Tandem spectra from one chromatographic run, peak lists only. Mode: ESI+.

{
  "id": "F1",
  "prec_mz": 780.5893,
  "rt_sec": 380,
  "productMz": [146.9805,184.0727,575.4979,597.4849,721.4781,758.5647,759.5663,760.5636],
  "y": [3.8,100.0,7.4,32.0,39.5,73.3,71.9,4.2]
}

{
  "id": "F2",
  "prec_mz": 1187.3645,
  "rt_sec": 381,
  "productMz": [184.0732,623.5004,747.4908,772.5800,784.5839,785.5819,806.5657,807.5684,1187.3491],
  "y": [6.1,3.1,6.0,12.0,81.8,11.9,100.0,13.4,38.1]
}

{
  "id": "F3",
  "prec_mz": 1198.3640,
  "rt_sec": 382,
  "productMz": [623.5003,747.4882,784.5787,785.5930,792.5837,793.5690,793.5985,794.5956,798.5959,806.5673,807.5645,808.5813,1198.3513],
  "y": [3.9,8.6,15.9,8.9,9.0,2.1,5.9,4.8,2.5,100.0,10.5,2.1,81.9]
}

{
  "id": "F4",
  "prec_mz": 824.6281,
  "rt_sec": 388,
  "productMz": [184.0727,737.5746,766.5717],
  "y": [24.5,2.8,100.0]
}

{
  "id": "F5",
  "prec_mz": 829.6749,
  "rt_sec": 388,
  "productMz": [184.0724,742.5708,771.5961,829.6727],
  "y": [12.7,100.0,3.4,19.7]
}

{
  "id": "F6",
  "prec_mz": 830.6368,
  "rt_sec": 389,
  "productMz": [184.0726,647.4989,742.5690,743.5759,771.4899,772.5817,830.6432],
  "y": [17.4,2.9,7.6,56.9,4.5,100.0,32.3]
}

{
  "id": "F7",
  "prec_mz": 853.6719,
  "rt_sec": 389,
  "productMz": [184.0732,766.5729,770.5912,795.6019],
  "y": [11.7,100.0,3.2,6.5]
}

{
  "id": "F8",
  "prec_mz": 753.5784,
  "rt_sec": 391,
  "productMz": [371.2311,548.5406,570.5175,581.5330,584.4990,694.5108,742.5627,753.5848],
  "y": [0.7,0.6,11.4,1.1,0.5,21.4,1.2,100.0]
}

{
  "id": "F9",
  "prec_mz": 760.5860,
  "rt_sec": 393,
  "productMz": [86.0976,124.9993,166.0624,184.0718,184.8577,184.9682,185.0626,185.1671,478.3282,496.3373,504.3423,577.5173,758.1580,760.5798],
  "y": [1.5,3.3,0.7,27.9,2.8,0.9,3.2,1.9,0.7,2.6,1.0,1.0,7.2,100.0]
}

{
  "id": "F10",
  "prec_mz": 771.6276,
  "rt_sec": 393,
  "productMz": [184.0735,185.0763,186.0778,577.5193,599.5009,723.4919,724.5000,760.5838,761.5853,762.5887],
  "y": [51.5,14.2,9.3,3.5,10.4,16.5,2.2,100.0,18.7,2.9]
}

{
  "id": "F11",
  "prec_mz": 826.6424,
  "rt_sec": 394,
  "productMz": [184.0738,627.5249,766.5906,768.5866,826.6308],
  "y": [17.8,2.5,10.3,95.3,100.0]
}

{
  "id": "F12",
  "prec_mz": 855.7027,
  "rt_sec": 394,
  "productMz": [184.0726,656.5778,760.5850,768.5845,797.6143,810.5764,855.6940],
  "y": [15.9,3.1,3.0,100.0,7.7,2.2,57.0]
}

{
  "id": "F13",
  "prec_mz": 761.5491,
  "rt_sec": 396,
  "productMz": [86.0984,125.0004,184.0730,184.8570,184.9628,185.0751,496.3393,497.3427,505.3453,578.5193,759.1570],
  "y": [4.6,10.7,100.0,4.8,6.2,38.5,3.0,4.2,2.0,2.8,19.8]
}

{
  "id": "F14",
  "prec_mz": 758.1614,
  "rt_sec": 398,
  "productMz": [124.9996,184.0733,185.0759,740.6138],
  "y": [2.2,100.0,8.8,2.9]
}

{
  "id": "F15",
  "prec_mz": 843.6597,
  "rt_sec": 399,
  "productMz": [184.0725,756.5911,760.5799,784.5255,785.5977,834.5968,835.6014,836.6047],
  "y": [24.7,10.7,64.1,6.6,2.5,98.5,100.0,16.2]
}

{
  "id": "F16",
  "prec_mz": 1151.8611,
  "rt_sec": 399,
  "productMz": [184.0700,723.4758,756.5845,757.5855,758.1800,760.5835,761.5865,781.6100,782.5657,783.5418,783.5768,786.5889,794.5813,808.5886,809.6038,820.5910,834.5880,1151.8650],
  "y": [8.7,6.5,5.0,5.2,4.0,68.3,100.0,4.1,52.2,4.8,19.0,9.3,4.7,5.9,4.1,8.1,5.0,50.7]
}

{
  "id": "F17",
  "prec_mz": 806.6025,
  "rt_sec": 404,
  "productMz": [184.0735,786.5981,806.5985],
  "y": [27.6,58.0,100.0]
}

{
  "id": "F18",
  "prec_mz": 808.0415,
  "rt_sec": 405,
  "productMz": [184.0722,185.0750,603.5280,625.5134,749.5049,786.5952,787.6000,788.6033],
  "y": [45.1,4.7,2.4,9.6,12.5,67.4,100.0,52.2]
}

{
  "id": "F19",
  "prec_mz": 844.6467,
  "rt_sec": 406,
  "productMz": [184.0723,786.5980,844.6375],
  "y": [13.5,100.0,35.0]
}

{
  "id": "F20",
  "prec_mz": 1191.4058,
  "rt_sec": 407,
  "productMz": [184.0720,786.5971,787.5980,788.6011,808.5751,809.5804,810.5967,811.5971],
  "y": [9.0,100.0,27.4,5.2,22.4,20.9,49.4,6.4]
}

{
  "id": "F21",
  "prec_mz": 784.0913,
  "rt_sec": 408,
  "productMz": [125.0001,184.0731,185.0768,782.5645],
  "y": [2.5,100.0,11.2,4.3]
}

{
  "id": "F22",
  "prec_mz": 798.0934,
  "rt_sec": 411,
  "productMz": [125.0003,184.0735,185.0770,186.0793,391.2852,614.5305,625.5193,626.5243,738.5084,739.5167,749.5079,750.5177,786.5988,787.6052,788.6103,798.0898],
  "y": [3.2,100.0,13.0,2.5,7.5,2.1,5.5,4.6,3.2,4.1,6.7,4.7,52.6,53.7,3.2,26.1]
}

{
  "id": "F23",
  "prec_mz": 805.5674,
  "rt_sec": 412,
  "productMz": [184.0731,185.0774,186.0778,413.2636,414.2672,415.2748,502.3329,506.3596,600.5397,620.5708,622.5379,718.5717,745.5136,746.5205,747.6044,775.6167,782.6066,786.5975],
  "y": [42.8,9.3,3.9,5.1,9.3,9.6,4.3,4.6,6.7,4.0,27.6,22.7,5.5,100.0,48.0,4.1,3.8,4.1]
}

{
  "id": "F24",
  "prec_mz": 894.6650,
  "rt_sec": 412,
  "productMz": [184.0729,836.6144,894.6653],
  "y": [8.6,100.0,30.4]
}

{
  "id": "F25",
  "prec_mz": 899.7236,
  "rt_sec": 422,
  "productMz": [184.0723,219.1737,812.6163,817.5886],
  "y": [7.7,2.4,100.0,8.3]
}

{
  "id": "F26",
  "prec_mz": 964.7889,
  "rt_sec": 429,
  "productMz": [413.2672,574.5170,796.6511,822.6524,904.5694,947.7126,964.7853],
  "y": [22.5,100.0,3.4,4.1,7.3,2.8,70.5]
}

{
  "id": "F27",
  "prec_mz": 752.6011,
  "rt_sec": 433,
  "productMz": [119.0859,129.0546,133.1014,171.1163,203.1791,269.2259,287.2368,294.3156,307.2996,330.2787,361.2722,392.2909,448.3167,466.3275,484.2810,611.5368,734.5461,750.1514],
  "y": [3.1,2.6,3.1,3.0,10.0,8.8,2.7,9.5,11.2,3.7,99.3,100.0,3.1,7.1,22.0,68.5,13.0,4.1]
}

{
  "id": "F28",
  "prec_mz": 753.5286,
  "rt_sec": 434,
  "productMz": [203.1790,204.1824,269.2259,270.2290,294.3148,295.3181,307.2991,308.3028,361.2728,362.2764,392.2913,393.2950,467.3304,484.2811,485.2845,611.5391,612.5407,735.5482],
  "y": [6.9,3.7,5.0,4.4,5.8,5.5,6.3,6.1,95.0,100.0,80.3,73.9,3.9,10.2,14.1,6.2,78.4,12.8]
}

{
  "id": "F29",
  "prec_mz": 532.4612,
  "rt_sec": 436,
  "productMz": [55.0211,89.0069,115.0210,143.0159,161.0261,329.2148,347.2250,515.4124],
  "y": [3.1,2.5,4.3,32.7,3.3,41.9,2.9,100.0]
}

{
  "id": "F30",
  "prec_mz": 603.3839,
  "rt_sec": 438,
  "productMz": [88.1125,89.1191,603.3798],
  "y": [100.0,28.7,7.9]
}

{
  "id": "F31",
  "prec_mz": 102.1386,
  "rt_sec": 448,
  "productMz": [53.0060,58.0681,60.0479,60.0847,74.0976,84.0844],
  "y": [2.2,6.1,100.0,81.1,3.5,2.2]
}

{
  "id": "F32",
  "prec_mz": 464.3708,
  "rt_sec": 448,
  "productMz": [59.0650,73.0757,74.0976,88.1129,102.1253,137.0062,279.1630,391.2882,417.3195,447.3477,447.4088,464.3684],
  "y": [3.9,1.6,67.4,8.1,3.3,2.2,1.5,4.5,12.2,2.9,1.9,100.0]
}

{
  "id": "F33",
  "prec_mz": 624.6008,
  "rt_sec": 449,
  "productMz": [59.0627,88.1131,234.1207,338.2707,369.3463,588.5742,589.5042,589.5145,589.5522,589.5899,606.6052,607.3889,607.4133,607.5228,607.5924,624.6040],
  "y": [11.8,4.0,3.3,3.2,0.8,3.2,5.3,2.1,4.2,2.1,17.2,2.2,5.4,1.1,1.1,100.0]
}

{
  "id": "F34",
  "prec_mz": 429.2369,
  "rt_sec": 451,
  "productMz": [59.0637,88.1138,89.1175,102.1280,165.0918,166.1012,309.0594,342.1821,383.3379,412.2846,429.2390],
  "y": [4.9,6.1,1.4,1.8,9.4,1.4,1.9,1.3,2.8,0.7,100.0]
}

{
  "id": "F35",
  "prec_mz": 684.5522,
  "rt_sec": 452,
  "productMz": [293.2268,311.2340,339.2888,361.2735,385.2684,425.3130,555.3364,611.3980,615.4915,616.5038,649.4765,649.5131,649.5519,666.4575,667.4670,667.5001,667.5304,684.5518],
  "y": [4.6,11.1,58.2,4.9,11.0,5.6,5.2,5.5,3.1,3.7,4.4,23.1,10.5,6.0,17.7,15.1,12.2,100.0]
}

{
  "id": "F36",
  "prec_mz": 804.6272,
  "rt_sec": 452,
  "productMz": [141.1369,184.0711,301.1391,387.2934,413.2663,414.2676,621.4866,663.5797,745.4805,745.5767,750.5659,760.5192,761.5342,797.5958,799.6631,804.6293],
  "y": [0.5,2.4,0.7,0.8,14.2,15.4,2.7,0.7,2.0,0.9,0.7,0.6,3.0,0.5,1.3,100.0]
}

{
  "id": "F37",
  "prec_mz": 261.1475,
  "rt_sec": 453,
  "productMz": [98.9757,99.9807,140.0004,141.0112,141.0389,158.9964,159.0344,159.9982,160.0404,174.1156,177.0809,200.0196,201.0239,201.0614,220.0505],
  "y": [100.0,18.5,23.9,29.9,12.0,21.2,36.0,31.9,36.1,13.3,8.9,4.8,19.1,7.1,19.9]
}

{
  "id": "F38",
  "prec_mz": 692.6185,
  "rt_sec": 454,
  "productMz": [88.1144,100.1119,123.1197,184.0686,342.9540,369.3389,414.2745,495.2666,495.3116,551.3321,577.5041,607.3982,657.6174,692.6274],
  "y": [3.0,20.4,1.6,5.3,4.0,5.5,2.9,2.4,6.4,18.5,8.6,14.1,5.5,100.0]
}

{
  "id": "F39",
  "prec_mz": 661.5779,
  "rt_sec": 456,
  "productMz": [159.1166,199.1449,203.1778,204.1901,245.2339,259.2390,269.2239,270.2291,287.2351,288.2421,338.2862,339.2907,340.2918,361.2756,362.2782,626.5267,644.5295],
  "y": [2.8,6.3,6.0,2.3,2.6,2.2,4.4,9.7,15.3,13.2,2.5,83.7,100.0,17.9,23.2,34.4,70.3]
}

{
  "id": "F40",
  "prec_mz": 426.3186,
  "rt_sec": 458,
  "productMz": [57.0705,86.0958,100.1152,118.9182,162.9457,184.0703,222.0231,264.2700,288.9364,294.2216,417.3091,417.3470,426.3190],
  "y": [0.9,0.8,3.0,3.3,14.5,4.4,5.1,16.8,1.0,1.0,20.4,1.8,100.0]
}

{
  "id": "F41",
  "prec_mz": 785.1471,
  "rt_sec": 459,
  "productMz": [184.0723,641.4941,644.5631,644.6204],
  "y": [100.0,25.0,6.3,6.3]
}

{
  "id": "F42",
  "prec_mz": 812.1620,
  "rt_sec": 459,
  "productMz": [184.0724,626.5836,627.5859,628.5905,629.5795,652.6022,653.6068,750.5765,751.5775,752.5799,753.5844,776.5936,777.5956,787.6685,788.6721,809.6493,810.6512,812.1648],
  "y": [60.7,11.0,13.7,16.5,6.3,8.9,9.8,20.2,16.9,19.4,23.7,19.3,15.5,75.3,59.7,89.0,100.0,58.8]
}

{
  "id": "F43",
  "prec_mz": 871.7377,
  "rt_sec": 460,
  "productMz": [184.0724,811.6509,813.6813,871.7333],
  "y": [14.9,3.9,100.0,20.8]
}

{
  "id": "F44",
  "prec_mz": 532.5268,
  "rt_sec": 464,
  "productMz": [55.0234,89.0076,89.0605,115.0203,143.0159,151.0962,161.0253,319.2925,329.2139,347.2175,515.3450,515.4119,532.5319],
  "y": [2.0,2.9,3.8,2.9,28.3,26.4,3.8,2.4,42.5,3.0,3.2,100.0,82.2]
}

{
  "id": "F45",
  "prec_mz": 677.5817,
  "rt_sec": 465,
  "productMz": [59.0635,379.2907,579.5356,617.1792,660.4641,677.5799],
  "y": [16.5,2.0,52.6,1.6,1.1,100.0]
}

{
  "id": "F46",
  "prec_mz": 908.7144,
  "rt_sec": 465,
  "productMz": [184.0733,823.6547,850.6647,908.7134],
  "y": [6.9,3.0,100.0,20.2]
}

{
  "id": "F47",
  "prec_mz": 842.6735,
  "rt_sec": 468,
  "productMz": [184.0724,652.5956,652.6177,662.6264,662.6478,666.6143,680.6750,776.5924,784.5774,790.6030,812.6437,835.6613,836.6670,839.9657],
  "y": [49.9,3.3,3.8,3.0,3.6,8.0,2.8,21.6,5.8,14.5,4.4,100.0,15.4,4.1]
}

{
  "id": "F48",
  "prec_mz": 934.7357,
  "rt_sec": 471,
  "productMz": [184.0727,823.6621,849.6423,849.6792,876.6803,934.7427],
  "y": [5.8,6.8,2.3,9.6,100.0,31.2]
}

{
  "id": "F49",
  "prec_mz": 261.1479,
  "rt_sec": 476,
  "productMz": [54.9923,69.0493,88.1112,98.9761,99.9808,102.1302,129.0532,140.0031,141.0053,158.9958,159.0282,159.9962,160.0369,201.0575,219.1253],
  "y": [5.9,2.2,9.9,100.0,21.1,8.0,12.0,30.7,12.5,16.6,39.9,31.7,10.0,22.4,11.7]
}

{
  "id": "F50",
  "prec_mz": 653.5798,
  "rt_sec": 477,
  "productMz": [59.0634,236.2364,264.2656,338.2760,355.3172,356.3257,576.5674,577.5738,594.5760,617.5007,618.5488,635.6086,636.5671,653.5842],
  "y": [22.0,0.5,0.9,0.9,0.7,0.8,2.6,0.6,1.3,0.7,2.0,3.7,0.8,100.0]
}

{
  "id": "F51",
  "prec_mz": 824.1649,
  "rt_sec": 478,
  "productMz": [397.3701,579.5318,619.6033,640.6041,641.6017,683.5960,764.5928,764.6401,765.5837,765.6176,806.6933,824.1709],
  "y": [10.7,20.7,6.8,51.9,61.5,97.5,66.4,7.3,100.0,15.2,7.3,6.2]
}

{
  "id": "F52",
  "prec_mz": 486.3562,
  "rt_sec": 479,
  "productMz": [59.0591,88.1128,100.1216,399.2486,486.3560],
  "y": [1.1,46.3,2.1,12.3,100.0]
}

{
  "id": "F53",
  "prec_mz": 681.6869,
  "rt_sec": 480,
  "productMz": [59.0630,60.0832,61.0861,88.1124,236.2363,339.2903,340.2992,495.2658,496.2733,551.3242,552.3214,552.3409,576.5746,594.5708,604.5392,608.3960,664.4569,681.6828],
  "y": [14.5,5.5,1.9,38.5,4.4,2.5,2.3,5.7,8.7,8.8,5.9,8.1,14.1,5.9,2.7,21.0,83.6,100.0]
}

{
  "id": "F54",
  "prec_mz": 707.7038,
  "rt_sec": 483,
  "productMz": [88.1126,262.2527,336.1984,602.5857,620.5942,667.2195,667.2456,690.5862,707.6993],
  "y": [21.0,2.9,0.7,11.6,6.9,0.7,0.8,0.9,100.0]
}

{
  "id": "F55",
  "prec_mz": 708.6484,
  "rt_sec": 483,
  "productMz": [88.1129,89.1158,593.5200,603.5875,621.6002,708.6422],
  "y": [57.0,1.6,1.3,6.6,1.4,100.0]
}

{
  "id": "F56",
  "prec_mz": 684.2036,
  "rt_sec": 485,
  "productMz": [88.1104,147.0647,207.0327,221.0841,267.0044,281.0487,341.0198,355.0709,383.3192,400.9872,415.0225,429.0900,602.4979,643.2764,667.4458,684.2051],
  "y": [0.8,2.8,2.9,4.8,1.1,4.8,19.9,10.8,0.9,1.8,0.9,26.4,1.1,1.2,1.8,100.0]
}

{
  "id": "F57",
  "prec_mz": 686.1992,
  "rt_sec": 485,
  "productMz": [207.0277,269.0001,341.0158,342.0182,343.0173,355.0701,357.0782,400.9993,401.9919,402.9915,429.0850,430.0873,431.0903,476.9900,574.5210,651.3960,669.4271,686.2017],
  "y": [2.4,2.1,5.9,3.9,2.3,4.0,2.4,1.7,1.7,1.7,4.4,10.5,15.9,3.7,6.1,10.3,3.3,100.0]
}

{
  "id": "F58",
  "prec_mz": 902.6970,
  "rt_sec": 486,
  "productMz": [184.0722,815.6969,843.6075,844.6760,902.6951],
  "y": [11.8,38.3,2.5,2.1,100.0]
}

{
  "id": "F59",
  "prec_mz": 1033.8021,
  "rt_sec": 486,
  "productMz": [413.2661,642.5792,643.5231,838.6732,1033.8110],
  "y": [25.0,9.4,100.0,3.1,58.9]
}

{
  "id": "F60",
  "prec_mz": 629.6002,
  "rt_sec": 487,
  "productMz": [59.0635,149.1283,262.2538,263.2563,264.2664,265.2701,280.2672,281.2676,287.2355,361.2747,611.5962,629.5983],
  "y": [0.6,0.9,15.1,9.6,4.5,3.1,4.1,0.9,3.9,1.4,13.5,100.0]
}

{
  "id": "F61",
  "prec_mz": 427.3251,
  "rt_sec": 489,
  "productMz": [88.1120,102.1292,118.9211,139.1107,162.9476,184.0741,185.1153,219.0823,222.0211,264.2666,315.2651,376.3980,406.3401,412.3246,418.3212,418.8279,427.3284],
  "y": [2.4,0.6,4.4,1.3,12.1,1.7,9.9,0.9,4.3,8.8,1.1,2.4,1.9,1.9,28.3,1.9,100.0]
}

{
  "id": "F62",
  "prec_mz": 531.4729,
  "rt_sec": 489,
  "productMz": [107.0503,149.0587,163.1106,167.0675,205.1195,419.3568,419.3884,448.2226,475.4104,531.4776],
  "y": [31.9,67.7,9.2,25.0,10.3,89.5,3.7,11.4,100.0,80.0]
}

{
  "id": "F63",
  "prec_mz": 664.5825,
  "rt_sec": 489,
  "productMz": [264.2676,293.2760,337.2731,339.2877,365.3041,367.3210,369.3427,377.2510,496.2692,552.3286,608.3925,616.5872,628.6019,628.6249,629.5444,646.6115,647.5540,664.5765],
  "y": [5.4,2.0,13.0,17.3,15.7,18.5,1.9,3.3,4.5,6.0,3.6,3.1,2.7,2.3,81.3,11.3,13.6,100.0]
}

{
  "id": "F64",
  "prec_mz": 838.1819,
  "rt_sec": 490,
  "productMz": [654.6155,655.6180,778.6062,779.6094,838.1804],
  "y": [52.1,44.2,86.1,100.0,35.9]
}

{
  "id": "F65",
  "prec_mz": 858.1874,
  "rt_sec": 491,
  "productMz": [184.0737,654.6219,717.6236,763.5075,778.6031,779.5930,798.5786,799.5736,815.7001,816.6946,837.6779,838.6784,838.7154,839.6981,840.6995,841.6025,854.7144,858.1819],
  "y": [19.2,4.6,2.5,4.2,7.6,3.9,3.4,3.2,44.5,3.8,100.0,23.9,4.7,14.4,2.7,8.6,2.8,34.4]
}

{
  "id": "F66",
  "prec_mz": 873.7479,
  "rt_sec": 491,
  "productMz": [184.0734,786.5856,814.5735,815.6956],
  "y": [15.8,2.9,2.1,100.0]
}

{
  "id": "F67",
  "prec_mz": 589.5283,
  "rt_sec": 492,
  "productMz": [59.0631,161.1327,199.1450,369.3548,370.3581,589.5294],
  "y": [26.6,0.8,1.4,5.4,12.6,100.0]
}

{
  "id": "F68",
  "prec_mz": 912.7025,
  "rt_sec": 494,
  "productMz": [184.0684,793.6307,811.6530,837.6611,838.6624,849.5493,852.5117,852.6487,852.6937,852.7401,853.6083,854.5911,854.6882,854.7477,865.5868,879.6174,895.6647,895.7089],
  "y": [26.4,25.4,44.5,15.1,15.1,18.2,21.3,41.1,72.0,15.2,34.5,21.3,100.0,26.4,12.3,12.4,19.7,12.5]
}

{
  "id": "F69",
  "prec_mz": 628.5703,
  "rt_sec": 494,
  "productMz": [183.1750,211.2060,313.2716,355.2848,355.3183,383.3155,411.3468,439.3788,467.4086,495.4419,593.5429],
  "y": [3.9,2.1,7.5,8.5,4.7,94.2,100.0,27.3,98.1,6.3,16.3]
}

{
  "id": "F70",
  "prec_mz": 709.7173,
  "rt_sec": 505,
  "productMz": [88.1132,264.2681,282.2805,586.5892,604.6017,622.6096,709.7170],
  "y": [32.1,2.9,0.6,1.5,17.2,7.3,100.0]
}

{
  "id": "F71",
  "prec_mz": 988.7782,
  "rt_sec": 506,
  "productMz": [280.2624,282.2796,308.2941,310.3131,330.2777,530.5363,583.5081,609.5244,706.4761,720.5026,722.5174,748.5193,903.6791,928.5146,928.5822,930.7215,953.6249,988.7678],
  "y": [3.9,25.3,28.6,2.4,1.4,2.0,11.4,8.9,1.5,2.3,4.1,5.0,3.6,2.3,1.5,1.7,2.6,100.0]
}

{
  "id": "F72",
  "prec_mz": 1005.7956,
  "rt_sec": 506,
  "productMz": [280.2647,282.2787,308.2948,310.3087,583.5067,609.5226,611.5416,720.4961,722.5073,748.5259,988.7733,1005.7914],
  "y": [6.6,30.1,31.3,2.2,18.6,19.7,3.2,2.9,4.0,8.4,100.0,37.5]
}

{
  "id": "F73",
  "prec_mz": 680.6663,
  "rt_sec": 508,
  "productMz": [59.0630,264.2650,381.3006,383.3153,407.3147,409.3449,439.2080,495.2629,551.3317,603.5236,603.5511,604.6000,607.3905,622.6034,662.6395,663.4499,663.5580,680.6663],
  "y": [9.8,0.8,7.5,1.3,1.0,0.6,0.6,2.3,3.8,1.4,0.7,3.7,4.8,0.6,0.7,16.2,0.8,100.0]
}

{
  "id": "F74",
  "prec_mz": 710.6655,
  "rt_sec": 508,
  "productMz": [88.1134,89.1162,236.2340,237.2428,575.5876,587.5907,604.5903,605.5630,605.6011,622.6065,623.6131,628.6307,633.6141,644.5972,666.5654,692.5404,692.6505,708.4761],
  "y": [100.0,14.0,5.6,2.2,3.0,4.6,6.0,3.0,47.2,4.0,23.2,2.6,2.3,2.7,2.3,2.8,2.1,2.4]
}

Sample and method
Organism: Homo sapiens
Material: plasma
Method: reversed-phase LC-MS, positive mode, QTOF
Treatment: peak exercise
Clinical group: scleroderma, low risk of PAH
Study: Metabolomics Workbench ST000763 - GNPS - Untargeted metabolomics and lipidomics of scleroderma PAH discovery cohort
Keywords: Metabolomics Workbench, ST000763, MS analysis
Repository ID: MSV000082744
